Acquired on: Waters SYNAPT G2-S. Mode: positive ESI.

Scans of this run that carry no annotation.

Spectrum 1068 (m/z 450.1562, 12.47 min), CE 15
[
136.061:16
140.018:7
152.059:12
168.030:15
168.035:15
176.996:11
198.976:10
201.032:9
234.042:23
250.090:8
251.062:7
252.045:15
252.055:17
265.090:8
293.308:8
312.195:14
312.840:7
314.962:13
314.971:11
320.030:15
330.049:7
331.091:29
331.101:100
331.108:25
332.103:19
332.190:10
406.135:9
450.154:28
]

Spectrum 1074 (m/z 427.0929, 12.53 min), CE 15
[
119.036:4
136.061:100
137.065:6
149.023:16
177.035:4
193.049:25
231.045:6
237.075:3
341.065:7
385.091:11
]

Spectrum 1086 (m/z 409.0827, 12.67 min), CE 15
[
109.077:3
139.033:13
153.065:8
155.082:4
159.023:4
185.038:54
186.039:6
199.072:7
231.043:100
232.042:5
232.049:6
233.042:4
]

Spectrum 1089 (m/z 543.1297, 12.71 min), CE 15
[
483.104:1
543.130:100
]

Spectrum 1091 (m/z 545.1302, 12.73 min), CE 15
[
119.009:1
120.081:1
155.083:2
164.932:2
170.081:1
175.044:1
185.095:3
203.053:2
213.014:2
223.079:1
267.044:4
308.179:1
318.027:1
324.087:1
380.406:2
420.211:2
429.094:1
430.098:1
433.259:1
440.707:1
442.342:1
455.788:1
483.142:1
484.231:3
518.965:1
539.260:1
539.285:1
545.131:100
]

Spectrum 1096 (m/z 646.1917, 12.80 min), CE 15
[
136.064:11
141.825:4
142.026:100
143.027:5
144.030:4
183.048:3
250.091:4
306.012:6
341.206:4
365.100:7
391.745:3
398.900:4
410.027:5
465.232:5
481.131:4
486.279:4
507.997:4
527.158:78
528.148:7
528.163:16
529.147:4
537.620:4
570.284:4
590.282:5
637.804:5
637.865:3
644.009:6
644.661:3
]

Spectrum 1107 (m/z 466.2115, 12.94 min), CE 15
[
107.991:7
112.073:8
123.056:8
130.051:16
142.036:9
148.077:9
149.026:8
154.049:9
177.032:11
178.097:21
196.101:11
197.091:13
214.104:11
225.090:10
231.043:44
232.119:10
243.100:12
287.129:18
311.137:22
328.160:11
329.139:11
346.170:100
370.168:9
390.699:12
421.090:9
432.224:14
436.234:10
466.206:16
]

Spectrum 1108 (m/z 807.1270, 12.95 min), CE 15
[
110.071:56
120.080:22
136.075:22
149.022:23
181.062:20
209.067:23
246.109:18
437.243:22
455.244:17
461.074:18
614.368:28
622.330:21
626.307:27
626.318:21
640.090:20
676.685:19
686.296:27
700.352:24
706.697:22
713.688:23
726.320:21
769.366:17
789.363:19
789.418:23
796.010:22
800.028:19
801.407:18
807.128:100
]

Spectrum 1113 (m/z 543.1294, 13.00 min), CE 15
[
101.069:3
110.071:5
128.152:4
140.896:3
147.113:3
149.024:3
176.995:3
178.035:3
178.068:4
181.079:3
184.092:3
193.049:8
202.890:6
240.241:12
302.182:3
325.975:5
335.127:4
336.267:3
343.211:3
355.096:4
356.259:3
422.102:3
446.946:6
447.981:5
462.227:5
520.343:3
528.523:3
543.129:100
]

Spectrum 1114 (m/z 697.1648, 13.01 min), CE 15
[
110.072:100
129.101:41
136.064:42
167.080:28
169.173:72
176.057:40
180.114:30
212.108:37
251.151:35
267.154:29
377.224:50
440.200:27
490.732:30
526.773:29
548.004:48
551.116:32
556.821:27
587.268:40
615.815:55
633.055:54
638.344:29
655.972:34
656.216:60
667.678:34
676.369:42
690.424:29
694.987:29
697.175:65
]

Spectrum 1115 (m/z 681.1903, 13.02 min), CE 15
[
113.084:1
129.102:3
136.062:2
147.062:1
207.033:4
221.083:7
226.116:2
267.001:4
285.165:2
324.986:3
334.065:1
341.016:14
341.024:6
342.015:2
355.068:5
367.167:2
400.982:3
420.265:1
429.080:3
430.091:2
430.738:1
479.228:1
534.247:1
551.950:1
591.967:1
620.660:4
664.045:2
681.192:100
]

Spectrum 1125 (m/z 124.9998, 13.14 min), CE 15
[
107.150:100
]

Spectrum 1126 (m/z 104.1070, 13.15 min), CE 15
[
104.109:100
]

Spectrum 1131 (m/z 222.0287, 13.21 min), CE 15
[
106.069:38
132.105:100
137.083:37
149.023:56
155.829:50
169.219:29
179.079:32
181.095:35
189.089:29
192.095:33
192.985:50
207.032:31
]

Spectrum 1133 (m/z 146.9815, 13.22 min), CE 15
[
123.069:100
]

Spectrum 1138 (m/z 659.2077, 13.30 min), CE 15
[
109.099:8
121.029:23
149.024:100
150.028:10
193.049:72
194.054:7
211.104:7
237.077:19
257.120:11
302.148:11
341.057:24
341.069:28
365.105:6
372.112:7
385.085:9
385.095:5
431.448:5
432.756:5
439.198:4
458.767:7
533.101:8
534.099:5
541.221:4
574.942:8
607.267:5
639.000:6
646.002:4
659.206:72
]

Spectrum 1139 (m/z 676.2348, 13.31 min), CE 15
[
107.085:4
109.101:18
121.028:14
149.023:100
150.024:4
150.028:5
177.053:7
193.049:93
194.051:6
257.116:14
301.142:25
341.061:18
341.069:14
342.069:5
385.090:55
386.096:12
387.100:4
493.191:8
494.184:7
533.102:13
533.115:4
599.697:4
641.203:8
642.203:4
659.208:85
660.194:8
660.216:31
661.216:14
]

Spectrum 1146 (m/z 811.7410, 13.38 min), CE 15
[
110.070:17
120.081:28
129.063:11
129.102:22
136.077:16
149.023:12
193.050:30
195.084:14
198.092:11
210.174:16
212.103:17
226.118:15
237.075:32
238.078:11
244.128:11
341.064:17
382.906:14
638.121:11
661.920:24
682.848:12
691.346:11
693.323:13
785.107:11
786.454:11
787.803:15
791.842:11
804.069:13
811.742:100
]

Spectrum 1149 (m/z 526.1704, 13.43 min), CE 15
[
143.031:4
305.084:100
306.086:7
347.093:7
365.102:3
406.130:12
467.137:7
526.171:48
]

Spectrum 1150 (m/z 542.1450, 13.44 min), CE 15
[
129.098:2
136.060:2
137.069:2
140.084:2
172.112:2
177.032:3
183.114:2
204.086:3
210.160:2
221.085:2
235.112:2
244.133:2
274.110:2
290.160:3
313.184:2
321.056:21
348.059:2
386.107:2
422.098:3
422.111:4
433.221:2
449.244:2
455.118:2
481.232:2
482.262:3
499.892:3
536.297:2
542.146:100
]

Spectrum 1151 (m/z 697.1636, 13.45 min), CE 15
[
110.071:57
129.101:35
141.101:36
177.070:27
198.124:21
214.124:21
274.089:19
288.101:21
304.161:19
348.065:20
385.143:27
386.215:21
407.222:20
407.231:32
455.257:20
485.241:24
490.236:27
525.729:26
531.629:30
566.271:22
607.799:62
608.266:26
615.283:20
633.765:21
638.680:21
651.828:26
654.371:23
697.169:100
]

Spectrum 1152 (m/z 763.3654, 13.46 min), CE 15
[
107.049:39
110.072:100
120.080:72
129.104:58
143.117:40
185.040:33
197.127:42
227.103:42
284.045:30
380.154:33
408.193:33
447.734:32
491.847:31
614.288:39
646.963:31
671.325:36
681.346:35
687.104:39
687.848:33
690.080:31
710.367:46
717.558:41
721.985:36
723.687:59
741.736:42
749.369:36
757.837:48
763.358:38
]

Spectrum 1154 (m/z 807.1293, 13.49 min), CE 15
[
104.857:14
107.887:20
110.073:22
113.936:18
129.103:16
133.885:15
137.164:16
143.176:15
149.812:15
150.943:15
160.163:14
169.048:13
196.128:23
198.206:14
203.010:14
219.234:15
242.941:33
244.299:20
275.871:14
519.559:15
559.969:13
670.473:14
747.598:13
752.421:26
779.416:15
797.180:31
802.636:23
807.127:100
]

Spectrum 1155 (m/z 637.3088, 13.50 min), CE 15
[
120.082:17
121.029:12
129.101:100
149.023:27
185.087:11
185.095:16
193.051:48
208.111:12
209.090:10
213.085:30
226.114:8
226.123:14
234.144:8
240.132:9
377.061:11
393.366:11
450.958:8
533.110:8
577.135:8
621.158:68
622.156:18
622.173:12
631.318:12
631.634:13
631.964:8
631.977:17
632.981:8
637.306:68
]

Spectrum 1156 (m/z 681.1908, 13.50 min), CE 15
[
110.071:2
120.082:2
129.099:1
147.064:2
147.068:2
207.034:5
209.014:1
221.085:8
225.046:1
281.051:3
324.988:3
341.016:16
355.068:6
359.107:1
412.338:1
429.089:10
478.921:2
489.694:2
495.255:2
520.781:2
549.932:1
589.560:2
594.447:2
605.745:1
615.750:1
618.293:1
665.183:1
681.191:100
]

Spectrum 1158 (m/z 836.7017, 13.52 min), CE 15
[
110.072:100
130.051:69
227.069:39
428.192:37
700.581:78
722.969:36
727.374:36
739.695:37
754.583:35
769.599:44
772.032:49
772.383:41
774.497:37
787.217:43
794.387:35
795.393:52
796.378:38
797.362:39
798.446:39
802.677:39
812.978:40
821.383:52
823.703:67
826.456:36
828.383:42
833.420:46
834.024:49
835.143:41
]

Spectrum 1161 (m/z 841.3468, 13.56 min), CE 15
[
110.072:44
129.103:53
183.150:27
227.099:40
266.114:26
535.758:26
643.122:27
652.989:25
693.966:27
701.523:42
702.340:25
707.353:60
729.153:30
738.807:43
755.499:27
777.145:30
797.971:33
802.679:42
804.624:35
823.732:100
826.517:41
830.740:38
831.030:29
832.451:46
833.836:49
835.784:38
839.368:39
839.451:36
]

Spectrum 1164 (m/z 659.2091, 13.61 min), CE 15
[
109.103:3
110.070:5
121.029:9
147.113:3
149.023:100
150.026:12
182.127:3
193.049:59
193.054:14
194.054:4
218.102:3
237.074:16
238.077:4
257.116:6
291.172:5
325.067:6
341.062:14
341.069:9
385.088:6
385.094:11
386.095:7
425.110:3
493.180:10
533.095:4
610.307:5
645.377:3
656.318:4
659.210:51
]

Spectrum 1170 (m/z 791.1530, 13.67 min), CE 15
[
110.072:3
113.073:2
129.101:5
130.054:2
136.062:2
141.102:2
196.143:2
224.140:2
241.818:2
249.098:2
306.123:2
433.695:2
444.219:2
585.717:2
660.996:2
699.699:2
705.515:2
716.342:2
725.987:2
746.384:2
748.209:2
748.401:2
756.265:2
766.365:3
778.428:2
784.158:2
785.681:2
791.155:100
]

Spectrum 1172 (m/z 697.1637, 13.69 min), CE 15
[
100.880:42
105.857:36
107.873:32
108.107:33
112.032:39
116.038:45
128.023:55
129.103:57
131.042:36
135.946:34
155.876:40
162.118:40
168.107:44
175.880:32
180.188:58
198.146:33
210.830:34
214.815:47
234.071:38
247.274:43
253.235:37
332.076:44
360.029:44
407.844:37
418.344:48
676.709:85
697.155:53
697.170:100
]

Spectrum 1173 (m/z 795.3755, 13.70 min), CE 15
[
110.071:66
120.081:37
129.099:38
129.104:68
130.050:43
137.076:36
228.968:37
562.283:40
607.326:40
610.837:38
679.368:39
685.456:46
705.610:37
731.665:50
748.561:37
752.097:37
760.868:50
762.652:50
764.998:46
765.518:53
767.860:43
776.398:42
778.360:42
780.678:41
782.193:41
783.760:100
791.396:70
795.381:46
]

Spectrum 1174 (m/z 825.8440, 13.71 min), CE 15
[
110.071:100
120.081:30
129.066:38
129.103:98
130.049:32
141.067:29
159.194:47
367.453:73
504.240:37
564.325:36
643.344:38
699.687:31
737.610:35
760.356:31
761.557:31
764.820:40
766.757:29
768.051:34
777.180:37
778.919:34
783.613:36
787.058:37
790.210:35
800.442:32
809.661:66
816.213:29
819.543:32
822.738:32
]

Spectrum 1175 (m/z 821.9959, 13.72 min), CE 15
[
110.071:100
115.088:41
127.087:32
129.103:99
130.049:87
207.068:43
696.354:38
704.866:34
715.028:41
724.805:39
728.620:44
772.402:35
780.820:39
782.439:45
787.350:34
788.090:67
788.153:32
795.914:38
798.393:46
804.264:36
805.377:47
807.531:49
811.000:32
813.014:36
814.021:34
817.971:32
818.761:43
819.672:34
]

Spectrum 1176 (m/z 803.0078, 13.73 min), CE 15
[
110.070:48
129.102:100
129.106:24
130.049:43
143.119:31
145.059:23
186.086:26
193.050:24
235.122:32
351.222:32
459.225:24
664.342:23
678.584:24
680.574:31
716.133:40
726.023:29
746.164:25
760.110:24
761.397:30
766.772:23
766.798:42
771.366:24
773.746:28
779.330:27
785.286:32
792.497:24
800.710:27
801.134:23
]

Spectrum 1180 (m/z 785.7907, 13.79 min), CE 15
[
110.070:8
120.080:3
129.103:7
149.023:50
150.027:4
184.073:4
193.050:100
194.053:11
237.076:4
341.062:5
341.069:6
349.013:3
385.090:5
593.738:3
686.330:3
735.350:4
740.357:4
745.565:3
769.158:19
769.175:63
769.359:3
770.166:13
770.180:26
770.296:5
771.182:7
774.676:4
781.399:4
]

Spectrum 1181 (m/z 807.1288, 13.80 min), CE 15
[
104.052:15
110.072:40
120.082:19
129.065:22
129.102:43
130.047:22
181.059:16
249.100:15
657.804:27
676.324:16
688.220:18
689.199:22
689.214:22
731.025:24
748.649:22
758.961:15
763.197:21
769.942:17
773.429:16
782.956:18
783.361:18
789.115:17
791.891:15
792.254:16
796.415:71
802.056:18
804.900:15
807.127:100
]

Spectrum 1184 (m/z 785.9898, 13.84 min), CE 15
[
101.010:3
110.072:11
120.080:3
121.026:4
129.102:8
139.977:3
149.023:36
150.025:3
161.958:5
181.131:4
193.049:100
194.053:7
199.128:4
213.966:9
218.765:5
237.076:3
283.077:4
341.065:5
385.088:6
721.335:4
748.160:6
769.174:56
769.939:8
770.165:17
770.186:13
771.169:4
771.225:4
781.393:4
]

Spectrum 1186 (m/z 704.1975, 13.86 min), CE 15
[
110.071:3
129.103:4
130.048:1
149.024:2
155.084:1
181.095:1
193.050:3
237.072:1
257.121:2
414.169:1
422.198:1
571.294:1
577.132:1
578.140:1
611.485:1
634.461:1
636.919:1
645.155:3
645.168:3
646.163:2
653.087:1
664.998:1
669.487:1
674.517:2
686.547:1
693.028:1
701.076:1
704.197:100
]

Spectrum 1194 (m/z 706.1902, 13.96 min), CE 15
[
705.182:100
706.185:67
]

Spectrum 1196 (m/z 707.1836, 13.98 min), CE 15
[
103.017:1
108.143:1
110.073:1
119.042:1
129.103:1
130.051:1
138.056:1
151.988:1
159.081:1
168.165:1
175.003:1
177.046:1
185.007:1
199.931:1
206.158:1
208.880:1
220.073:1
224.214:1
240.996:1
286.840:1
333.080:1
351.284:1
368.680:1
414.351:1
705.176:1
707.183:100
]

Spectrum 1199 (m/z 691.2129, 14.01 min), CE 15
[
305.083:1
347.093:7
348.096:6
349.100:3
365.105:7
366.108:5
367.109:2
467.134:1
509.146:3
510.149:10
511.150:4
527.155:4
528.157:13
529.153:4
529.165:4
530.162:1
630.190:4
631.190:3
632.190:1
689.205:2
691.213:100
]

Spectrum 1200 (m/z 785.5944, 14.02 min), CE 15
[
110.073:3
121.029:7
129.102:8
149.023:38
150.025:3
169.131:4
184.075:3
193.049:100
194.052:6
341.064:4
385.091:6
705.350:5
708.957:3
754.113:3
769.166:31
769.183:21
770.162:10
770.181:20
771.186:5
]

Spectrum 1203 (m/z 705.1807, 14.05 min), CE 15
[
705.182:100
]

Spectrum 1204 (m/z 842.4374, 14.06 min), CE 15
[
104.053:45
110.068:63
110.072:83
120.081:100
129.101:91
129.106:85
136.074:69
183.149:53
672.337:53
709.628:51
719.052:46
722.279:46
770.223:68
792.404:53
801.294:58
808.295:50
819.448:89
822.300:47
826.296:54
828.011:66
832.750:69
833.259:54
833.936:50
836.336:57
838.001:48
838.384:48
839.299:73
840.775:49
]

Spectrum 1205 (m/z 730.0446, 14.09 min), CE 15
[
110.070:100
110.075:33
115.051:36
124.039:29
127.051:54
129.103:75
130.047:47
130.051:56
181.064:44
220.110:38
235.122:41
341.111:48
342.156:28
358.174:29
422.195:30
550.163:30
551.281:39
574.206:32
602.772:30
606.288:37
612.554:29
617.800:41
629.183:29
639.376:35
650.961:47
720.070:43
720.394:29
722.109:31
]

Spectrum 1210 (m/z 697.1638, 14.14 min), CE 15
[
110.070:25
126.058:19
129.102:60
141.137:14
181.064:19
181.096:26
193.049:20
244.101:14
301.149:26
303.154:14
334.877:15
341.152:14
377.232:20
509.749:20
533.000:20
597.850:14
603.022:19
648.329:23
650.260:15
654.631:15
656.356:21
657.020:21
664.066:14
688.254:17
688.817:17
691.832:15
694.003:16
697.162:100
]

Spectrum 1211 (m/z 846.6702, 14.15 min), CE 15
[
110.072:81
113.071:39
129.103:100
130.050:69
141.099:48
149.023:53
237.077:47
716.302:99
738.089:45
740.207:42
751.548:42
764.803:44
770.858:41
773.222:51
775.402:41
786.194:45
797.139:40
800.147:51
801.989:47
805.239:38
809.749:90
814.653:53
815.188:56
820.709:47
829.729:39
830.554:47
838.176:86
843.168:46
]

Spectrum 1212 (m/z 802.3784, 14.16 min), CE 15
[
110.071:92
121.084:32
129.103:100
130.107:31
257.118:40
373.734:41
616.938:30
693.707:29
693.966:33
719.096:42
734.622:30
737.503:38
738.346:32
746.051:52
746.344:41
764.934:50
780.117:34
780.381:31
781.214:55
783.715:31
785.895:30
788.196:54
790.993:56
794.693:33
797.378:30
799.521:52
799.806:32
800.302:35
]

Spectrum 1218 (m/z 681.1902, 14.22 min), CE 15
[
110.073:2
129.102:2
147.064:5
207.032:6
221.083:3
281.051:8
287.149:4
341.014:14
341.023:4
342.018:2
355.066:6
401.991:2
429.075:2
429.084:2
429.091:2
556.815:4
574.223:2
612.336:2
613.476:2
627.967:2
662.364:3
667.339:5
675.626:2
675.677:5
676.015:3
676.344:5
676.359:3
681.190:100
]

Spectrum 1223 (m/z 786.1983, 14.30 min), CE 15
[
121.030:4
129.104:5
149.023:48
184.074:3
193.050:100
194.052:8
341.061:9
385.090:5
749.590:3
769.171:60
769.187:18
770.176:37
771.173:7
771.190:4
]

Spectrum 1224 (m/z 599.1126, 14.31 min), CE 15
[
129.103:5
136.074:4
136.079:5
138.055:4
140.073:4
159.078:3
162.103:4
163.037:5
197.132:4
297.118:4
334.231:4
358.699:6
375.141:4
389.695:5
442.710:4
466.234:4
470.525:4
474.196:7
511.245:4
511.348:5
514.406:4
528.243:8
531.824:7
573.751:5
579.369:5
581.137:6
587.294:4
599.109:100
]
